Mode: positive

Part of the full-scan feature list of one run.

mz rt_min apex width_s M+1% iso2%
640.569 16.33 6.8e1 10 - -
699.451 16.33 4.8e1 4 - -
577.391 16.33 4.5e1 5 - -
353.289 16.33 4.4e1 15 - -
574.528 16.34 1.1e2 22 - -
608.604 16.34 1.1e2 20 - -
561.513 16.34 7.9e1 8 - -
439.383 16.34 7.2e1 3 - -
540.442 16.34 7.1e1 7 - -
503.428 16.34 6.9e1 5 - -
402.297 16.34 5.1e1 6 - -
349.292 16.34 4.6e1 6 - -
556.456 16.35 1.2e2 9 - -
551.527 16.35 1.1e2 7 - -
466.413 16.35 9.6e1 13 - -
632.611 16.35 9.2e1 5 - -
575.530 16.35 8.3e1 16 - -
662.660 16.35 6.7e1 3 - -
683.540 16.35 5.6e1 5 - -
403.308 16.35 3.6e1 5 - -
702.695 16.35 3.5e1 7 - -
596.597 16.35 1.0e2 8 - -
613.519 16.35 8.7e1 8 - -
463.392 16.35 8.6e1 3 - -
504.445 16.35 8.5e1 16 - -
530.448 16.35 7.5e1 6 - -
377.304 16.35 7.3e1 7 - -
609.514 16.35 6.9e1 5 - -
674.646 16.35 6.1e1 8 - -
678.673 16.35 5.7e1 4 - -
291.254 16.35 5.5e1 61 - -
582.484 16.35 4.6e1 4 - -
934.720 16.35 4.2e1 4 - -
195.122 16.35 3.7e1 12 - -
395.346 16.35 3.3e1 3 - -
142.102 16.35 3.0e1 7 - -
496.475 16.36 1.1e2 5 - -
491.405 16.36 1.1e2 5 - -
526.534 16.36 8.6e1 12 - -
532.475 16.36 8.4e1 3 - -
